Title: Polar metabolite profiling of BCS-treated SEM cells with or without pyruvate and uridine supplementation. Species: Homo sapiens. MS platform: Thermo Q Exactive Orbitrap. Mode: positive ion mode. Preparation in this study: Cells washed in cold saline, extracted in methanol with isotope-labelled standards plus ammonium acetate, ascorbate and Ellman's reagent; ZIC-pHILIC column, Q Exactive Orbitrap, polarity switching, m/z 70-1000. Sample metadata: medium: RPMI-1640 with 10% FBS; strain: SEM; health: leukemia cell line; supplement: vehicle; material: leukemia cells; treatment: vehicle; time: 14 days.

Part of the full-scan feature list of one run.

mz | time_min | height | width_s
896.841 | 3.56 | 1.3e5 | 21
461.356 | 3.56 | 1.3e5 | 82
393.063 | 3.56 | 1.2e5 | 15
306.080 | 3.56 | 1.1e5 | 7
100.039 | 3.56 | 1.1e5 | 15
270.102 | 3.56 | 1.0e5 | 88
97.101 | 3.56 | 1.0e5 | 15
271.044 | 3.56 | 8.8e4 | 19
169.060 | 3.56 | 8.4e4 | 12
454.923 | 3.56 | 7.1e4 | 21
681.475 | 3.56 | 7.1e4 | 99
121.076 | 3.56 | 6.3e4 | 10
87.044 | 3.56 | 6.2e4 | 29
73.028 | 3.56 | 5.7e4 | 10
179.063 | 3.56 | 5.3e4 | 9
158.081 | 3.56 | 5.1e4 | 75
288.070 | 3.56 | 5.0e4 | 12
233.174 | 3.56 | 4.8e4 | 21
177.112 | 3.56 | 4.1e4 | 35
159.157 | 3.56 | 3.8e4 | 12
167.081 | 3.58 | 3.9e5 | 22
523.954 | 3.58 | 2.6e5 | 29
422.975 | 3.58 | 1.2e5 | 21
434.332 | 3.58 | 7.2e4 | 94
557.990 | 3.58 | 6.7e4 | 27
85.028 | 3.58 | 6.0e4 | 25
276.194 | 3.58 | 6.0e4 | 59
157.060 | 3.58 | 5.7e4 | 12
116.143 | 3.58 | 5.3e4 | 16
131.117 | 3.58 | 5.2e4 | 32
730.015 | 3.58 | 4.9e4 | 25
177.054 | 3.58 | 4.4e4 | 45
808.958 | 3.58 | 4.1e4 | 13
280.099 | 3.58 | 3.8e4 | 10
152.070 | 3.61 | 4.1e5 | 13
104.070 | 3.61 | 3.5e5 | 19
480.946 | 3.61 | 2.4e5 | 44
134.060 | 3.61 | 1.0e5 | 13
294.053 | 3.61 | 6.1e4 | 43
235.153 | 3.61 | 5.7e4 | 98
531.406 | 3.61 | 5.1e4 | 40
123.116 | 3.61 | 5.1e4 | 12
123.091 | 3.61 | 4.7e4 | 37
816.695 | 3.61 | 4.7e4 | 12
611.178 | 3.61 | 4.4e4 | 19
214.090 | 3.63 | 2.0e5 | 65
214.070 | 3.63 | 8.6e4 | 28
354.334 | 3.63 | 6.9e4 | 97
427.102 | 3.63 | 6.9e4 | 6
327.076 | 3.63 | 6.5e4 | 86
126.055 | 3.63 | 5.5e4 | 39
314.090 | 3.63 | 5.2e4 | 6
128.107 | 3.63 | 5.2e4 | 22
784.575 | 3.63 | 5.1e4 | 18
459.991 | 3.63 | 4.8e4 | 15
163.148 | 3.63 | 4.7e4 | 19
171.108 | 3.63 | 4.1e4 | 7
430.946 | 3.63 | 3.8e4 | 9
127.086 | 3.66 | 3.3e5 | 18
302.049 | 3.66 | 2.9e5 | 13
131.033 | 3.66 | 1.9e5 | 10
269.046 | 3.66 | 1.9e5 | 7
235.007 | 3.66 | 1.5e5 | 10
647.453 | 3.66 | 1.4e5 | 148
182.065 | 3.66 | 1.1e5 | 12
116.070 | 3.66 | 8.0e4 | 85
450.965 | 3.66 | 7.2e4 | 24
285.205 | 3.66 | 5.7e4 | 22
167.033 | 3.66 | 5.7e4 | 136
314.145 | 3.66 | 4.5e4 | 9
155.081 | 3.66 | 4.4e4 | 22
846.894 | 3.68 | 5.4e5 | 18
146.117 | 3.68 | 1.7e5 | 15
111.055 | 3.68 | 1.5e5 | 19
385.047 | 3.68 | 1.2e5 | 26
359.106 | 3.68 | 1.0e5 | 15
228.231 | 3.68 | 6.5e4 | 104
488.006 | 3.68 | 5.8e4 | 32
206.066 | 3.68 | 5.2e4 | 18
168.065 | 3.70 | 2.0e5 | 18
213.086 | 3.70 | 1.7e5 | 51
150.054 | 3.70 | 1.1e5 | 13
195.076 | 3.70 | 9.7e4 | 37
164.055 | 3.70 | 9.2e4 | 10
481.939 | 3.70 | 8.4e4 | 59
442.910 | 3.70 | 8.1e4 | 66
95.060 | 3.70 | 7.2e4 | 25
533.993 | 3.70 | 5.5e4 | 10
239.065 | 3.70 | 5.2e4 | 59
213.098 | 3.73 | 3.3e5 | 62
270.060 | 3.73 | 3.2e5 | 34
721.500 | 3.73 | 1.3e5 | 103
243.054 | 3.73 | 8.4e4 | 25
344.225 | 3.73 | 6.0e4 | 133
125.096 | 3.73 | 4.8e4 | 12
368.262 | 3.73 | 4.6e4 | 41
185.164 | 3.73 | 4.2e4 | 60
205.190 | 3.73 | 3.9e4 | 34
445.925 | 3.75 | 1.5e5 | 15
242.283 | 3.75 | 1.2e5 | 26
445.720 | 3.75 | 8.9e4 | 13
377.143 | 3.75 | 7.7e4 | 19
363.170 | 3.75 | 5.9e4 | 123
459.972 | 3.75 | 5.1e4 | 13
272.112 | 3.78 | 8.3e4 | 25
212.954 | 3.78 | 4.6e4 | 64
195.137 | 3.78 | 4.5e4 | 31
277.199 | 3.78 | 4.0e4 | 13
487.003 | 3.80 | 2.5e5 | 45
446.952 | 3.80 | 6.5e4 | 12
151.086 | 3.80 | 5.2e4 | 56
488.999 | 3.80 | 4.5e4 | 18
445.933 | 3.83 | 2.6e5 | 53
446.044 | 3.83 | 5.4e4 | 26
276.070 | 3.83 | 5.3e4 | 15
123.116 | 3.83 | 4.6e4 | 10
71.085 | 3.83 | 4.3e4 | 21
314.146 | 3.83 | 4.2e4 | 7
310.221 | 3.83 | 3.9e4 | 25
153.127 | 3.83 | 3.8e4 | 13
119.085 | 3.85 | 5.8e4 | 21
185.117 | 3.85 | 5.7e4 | 63
279.179 | 3.85 | 4.2e4 | 16
226.074 | 3.88 | 1.5e5 | 22
183.013 | 3.88 | 6.3e4 | 19
311.184 | 3.88 | 6.0e4 | 13
232.117 | 3.88 | 5.7e4 | 35
294.225 | 3.88 | 4.1e4 | 21
181.016 | 3.90 | 2.0e5 | 18
143.081 | 3.90 | 1.3e5 | 18
331.145 | 3.90 | 1.3e5 | 18
293.195 | 3.90 | 7.2e4 | 166
430.946 | 3.90 | 6.5e4 | 13
201.159 | 3.90 | 4.1e4 | 12
258.079 | 3.92 | 5.7e5 | 61
445.728 | 3.92 | 1.1e5 | 26
157.071 | 3.92 | 7.2e4 | 16
203.061 | 3.92 | 6.8e4 | 29
429.950 | 3.92 | 5.7e4 | 18
171.076 | 3.92 | 5.5e4 | 41
114.091 | 3.95 | 6.0e5 | 12
446.223 | 3.95 | 1.0e5 | 22
155.045 | 3.95 | 8.6e4 | 28
115.050 | 3.95 | 7.8e4 | 19
509.921 | 3.95 | 6.5e4 | 43
186.075 | 3.95 | 6.4e4 | 79
231.097 | 3.95 | 6.3e4 | 31
175.144 | 3.95 | 5.9e4 | 31
457.300 | 3.95 | 4.4e4 | 19
186.148 | 3.95 | 3.8e4 | 37
446.008 | 3.97 | 5.8e5 | 72
450.971 | 3.97 | 9.8e4 | 47
252.996 | 3.97 | 5.2e4 | 35
271.063 | 3.97 | 5.1e4 | 25
204.086 | 3.97 | 4.6e4 | 29
172.060 | 4.00 | 4.8e5 | 19
232.081 | 4.00 | 4.2e5 | 16
175.082 | 4.00 | 3.8e5 | 13
474.007 | 4.00 | 2.1e5 | 66
230.065 | 4.00 | 1.5e5 | 16
209.101 | 4.00 | 1.2e5 | 53
191.067 | 4.00 | 9.3e4 | 23
103.050 | 4.00 | 8.1e4 | 10
328.108 | 4.00 | 6.7e4 | 114
215.066 | 4.00 | 6.7e4 | 44
251.199 | 4.00 | 4.8e4 | 19
332.148 | 4.00 | 4.7e4 | 32
150.112 | 4.02 | 1.3e5 | 12
569.170 | 4.02 | 7.5e4 | 121
71.084 | 4.02 | 4.1e4 | 72
227.163 | 4.05 | 4.0e4 | 18
449.966 | 4.07 | 5.6e5 | 66
411.941 | 4.07 | 2.2e5 | 66
289.054 | 4.07 | 1.1e5 | 13
446.229 | 4.07 | 8.7e4 | 51
197.128 | 4.07 | 8.0e4 | 19
290.961 | 4.07 | 6.1e4 | 22
140.107 | 4.07 | 5.6e4 | 20
214.070 | 4.07 | 5.5e4 | 19
216.122 | 4.07 | 4.9e4 | 35
153.065 | 4.07 | 4.8e4 | 12
287.221 | 4.10 | 4.7e4 | 37
267.194 | 4.10 | 4.0e4 | 29
291.252 | 4.10 | 3.9e4 | 32
90.546 | 4.14 | 5.1e4 | 31
173.055 | 4.14 | 4.9e4 | 7
162.075 | 4.14 | 4.8e4 | 37
493.979 | 4.14 | 4.4e4 | 6
268.103 | 4.14 | 3.9e4 | 18
338.340 | 4.17 | 4.2e5 | 72
491.980 | 4.17 | 3.5e5 | 95
428.949 | 4.17 | 2.2e5 | 60
412.934 | 4.17 | 2.2e5 | 60
111.493 | 4.17 | 1.6e5 | 73
447.010 | 4.17 | 1.2e5 | 72
445.730 | 4.17 | 1.2e5 | 19
394.350 | 4.17 | 5.8e4 | 47
382.979 | 4.17 | 5.4e4 | 63
283.189 | 4.17 | 5.3e4 | 54
81.044 | 4.17 | 5.2e4 | 48
297.240 | 4.17 | 5.1e4 | 40
722.502 | 4.17 | 5.0e4 | 22
227.127 | 4.17 | 4.7e4 | 35
123.099 | 4.17 | 4.0e4 | 13
343.111 | 4.19 | 4.3e5 | 42
502.002 | 4.19 | 6.7e4 | 12
326.251 | 4.19 | 6.4e4 | 63
252.049 | 4.19 | 4.9e4 | 62
215.102 | 4.19 | 4.6e4 | 19
228.122 | 4.19 | 4.3e4 | 16
131.117 | 4.19 | 3.9e4 | 16
99.055 | 4.19 | 3.9e4 | 22
74.060 | 4.22 | 2.6e5 | 13
396.958 | 4.22 | 1.3e5 | 20
114.055 | 4.22 | 6.1e4 | 10
195.076 | 4.22 | 6.1e4 | 16
344.205 | 4.22 | 3.9e4 | 19
446.026 | 4.24 | 1.3e5 | 56
258.073 | 4.24 | 5.5e4 | 50
160.096 | 4.24 | 4.9e4 | 10
151.075 | 4.24 | 4.7e4 | 7
199.132 | 4.24 | 4.5e4 | 13
130.049 | 4.27 | 2.4e5 | 19
112.039 | 4.27 | 8.0e4 | 9
356.277 | 4.27 | 6.3e4 | 51
158.081 | 4.27 | 4.0e4 | 18
414.027 | 4.29 | 2.9e5 | 19
335.104 | 4.31 | 1.9e5 | 19
289.090 | 4.31 | 1.7e5 | 7
869.935 | 4.31 | 1.4e5 | 75
436.930 | 4.31 | 8.5e4 | 75
434.331 | 4.31 | 6.8e4 | 25
294.115 | 4.31 | 6.6e4 | 146
352.988 | 4.31 | 5.3e4 | 13
830.897 | 4.31 | 5.0e4 | 13
841.939 | 4.34 | 4.1e5 | 48
430.945 | 4.34 | 5.6e4 | 12
400.253 | 4.34 | 5.1e4 | 45
337.001 | 4.34 | 4.9e4 | 9
537.166 | 4.34 | 4.3e4 | 18
398.008 | 4.34 | 3.9e4 | 20
309.168 | 4.34 | 3.9e4 | 19
158.190 | 4.36 | 1.9e5 | 20
136.055 | 4.36 | 1.5e5 | 10
492.983 | 4.36 | 9.1e4 | 57
684.194 | 4.36 | 5.8e4 | 67
197.116 | 4.36 | 4.8e4 | 34
293.174 | 4.36 | 4.6e4 | 12
245.193 | 4.36 | 4.5e4 | 34
251.199 | 4.36 | 4.5e4 | 25
279.179 | 4.36 | 4.5e4 | 15
335.004 | 4.39 | 1.7e5 | 13
355.004 | 4.39 | 1.6e5 | 10
119.035 | 4.39 | 1.2e5 | 16
450.970 | 4.39 | 7.0e4 | 12
127.111 | 4.39 | 5.2e4 | 32
125.096 | 4.39 | 3.8e4 | 61
143.081 | 4.41 | 3.1e5 | 20
157.097 | 4.41 | 9.7e4 | 31
290.122 | 4.41 | 9.7e4 | 25
870.937 | 4.41 | 6.7e4 | 48
315.121 | 4.41 | 6.3e4 | 18
208.169 | 4.41 | 4.8e4 | 28
222.121 | 4.41 | 4.7e4 | 51
414.048 | 4.44 | 1.1e5 | 16
403.302 | 4.44 | 6.7e4 | 57
871.933 | 4.44 | 6.4e4 | 32
452.320 | 4.44 | 6.2e4 | 126
564.002 | 4.44 | 5.4e4 | 9
174.075 | 4.44 | 5.1e4 | 35
246.113 | 4.44 | 4.6e4 | 44
252.996 | 4.44 | 4.4e4 | 23
256.226 | 4.44 | 4.4e4 | 10
137.058 | 4.46 | 5.6e5 | 15
418.945 | 4.46 | 4.5e4 | 19
384.292 | 4.48 | 6.6e4 | 28
446.220 | 4.48 | 6.5e4 | 23
354.334 | 4.48 | 5.2e4 | 44
107.070 | 4.48 | 4.8e4 | 28
240.151 | 4.48 | 4.6e4 | 28
172.141 | 4.48 | 4.4e4 | 16
116.143 | 4.48 | 4.3e4 | 20
188.128 | 4.48 | 4.0e4 | 10
289.090 | 4.51 | 7.1e4 | 13
279.092 | 4.51 | 7.1e4 | 34
140.107 | 4.51 | 6.5e4 | 9
165.090 | 4.51 | 4.9e4 | 9
184.111 | 4.51 | 4.7e4 | 38
336.325 | 4.51 | 4.3e4 | 10
141.113 | 4.53 | 8.6e4 | 18
450.971 | 4.53 | 8.3e4 | 15
354.118 | 4.53 | 7.2e4 | 38
610.177 | 4.53 | 6.9e4 | 160
382.014 | 4.53 | 5.8e4 | 76
482.402 | 4.53 | 5.0e4 | 20
344.205 | 4.53 | 5.0e4 | 7
142.122 | 4.53 | 3.8e4 | 32
210.133 | 4.56 | 1.8e5 | 20
202.107 | 4.56 | 1.6e5 | 79
537.166 | 4.56 | 6.7e4 | 19
96.044 | 4.56 | 4.6e4 | 10
146.117 | 4.56 | 4.4e4 | 38
115.075 | 4.56 | 4.3e4 | 82
247.114 | 4.58 | 1.1e5 | 15
328.009 | 4.58 | 5.6e4 | 47
177.112 | 4.58 | 4.2e4 | 9
133.101 | 4.58 | 4.2e4 | 18
576.001 | 4.58 | 4.0e4 | 20
310.229 | 4.58 | 4.0e4 | 19
155.081 | 4.61 | 9.5e4 | 37
178.072 | 4.61 | 8.4e4 | 20
184.096 | 4.61 | 7.3e4 | 38
156.101 | 4.61 | 5.8e4 | 26
233.174 | 4.61 | 4.4e4 | 26
235.153 | 4.61 | 4.3e4 | 26
398.008 | 4.63 | 7.2e4 | 64
115.086 | 4.63 | 5.7e4 | 13
173.091 | 4.63 | 4.5e4 | 20
115.050 | 4.63 | 4.0e4 | 20
422.975 | 4.66 | 6.7e4 | 10
648.456 | 4.66 | 5.1e4 | 25
136.075 | 4.68 | 4.5e4 | 22
140.016 | 4.70 | 6.6e4 | 44
413.917 | 4.70 | 5.9e4 | 12
400.253 | 4.70 | 4.7e4 | 28
281.098 | 4.73 | 4.9e5 | 20
218.138 | 4.73 | 1.8e5 | 23
339.342 | 4.73 | 1.1e5 | 29
413.909 | 4.73 | 6.8e4 | 20
192.086 | 4.73 | 4.6e4 | 13
148.096 | 4.73 | 3.8e4 | 9
201.086 | 4.78 | 1.2e5 | 44
245.094 | 4.78 | 7.5e4 | 44
151.075 | 4.78 | 4.1e4 | 18
158.117 | 4.80 | 2.2e5 | 18
188.183 | 4.80 | 6.5e4 | 16
123.116 | 4.80 | 3.9e4 | 38
125.071 | 4.83 | 2.6e5 | 19
184.006 | 4.83 | 1.8e5 | 61
193.083 | 4.83 | 1.7e5 | 16
241.154 | 4.83 | 1.3e5 | 28
159.076 | 4.83 | 7.8e4 | 19
332.998 | 4.83 | 5.5e4 | 29
213.148 | 4.83 | 4.8e4 | 28
330.117 | 4.83 | 4.4e4 | 22
169.018 | 4.83 | 4.0e4 | 63
279.179 | 4.83 | 3.9e4 | 12
398.974 | 4.85 | 2.5e5 | 6
199.983 | 4.85 | 1.9e5 | 61
369.000 | 4.85 | 1.6e5 | 12
239.065 | 4.85 | 8.2e4 | 18
90.547 | 4.85 | 7.9e4 | 89
810.593 | 4.85 | 6.8e4 | 10
309.125 | 4.85 | 6.2e4 | 23
383.214 | 4.85 | 5.7e4 | 19
170.081 | 4.85 | 4.8e4 | 29
294.053 | 4.85 | 4.8e4 | 45
418.946 | 4.85 | 4.1e4 | 18
446.001 | 4.88 | 1.5e5 | 9
355.004 | 4.88 | 6.2e4 | 28
281.138 | 4.88 | 5.1e4 | 37
157.085 | 4.88 | 4.1e4 | 9
252.996 | 4.88 | 3.8e4 | 15
89.996 | 4.90 | 3.6e5 | 44
810.002 | 4.90 | 8.2e4 | 22
287.221 | 4.90 | 5.0e4 | 56
313.174 | 4.90 | 4.3e4 | 15
354.011 | 4.90 | 4.1e4 | 9
814.965 | 4.92 | 6.9e4 | 56
406.012 | 4.92 | 6.3e4 | 31
760.951 | 4.92 | 6.1e4 | 34
335.105 | 4.92 | 5.6e4 | 29
336.325 | 4.92 | 5.6e4 | 16
414.072 | 4.92 | 5.2e4 | 9
368.262 | 4.92 | 4.6e4 | 12
810.047 | 4.95 | 6.5e4 | 12
144.065 | 4.95 | 4.4e4 | 19
90.108 | 4.97 | 1.1e5 | 47
459.973 | 4.97 | 7.0e4 | 41
133.085 | 4.97 | 4.3e4 | 34
778.962 | 4.97 | 4.0e4 | 16
330.006 | 4.97 | 3.9e4 | 22
544.032 | 5.00 | 1.3e5 | 32
381.990 | 5.00 | 9.8e4 | 42
393.289 | 5.00 | 6.9e4 | 15
830.896 | 5.00 | 5.9e4 | 34
123.013 | 5.00 | 4.9e4 | 56
350.984 | 5.02 | 1.4e5 | 15
176.104 | 5.02 | 1.1e5 | 13
604.054 | 5.02 | 7.7e4 | 9
149.063 | 5.02 | 5.7e4 | 37
179.063 | 5.02 | 4.9e4 | 18
215.138 | 5.02 | 4.8e4 | 34
414.065 | 5.05 | 7.4e4 | 22
338.017 | 5.05 | 5.0e4 | 63
151.008 | 5.05 | 4.1e4 | 16
171.101 | 5.05 | 4.0e4 | 9
83.060 | 5.07 | 2.0e5 | 9
175.116 | 5.07 | 9.9e4 | 19
103.054 | 5.07 | 8.7e4 | 16
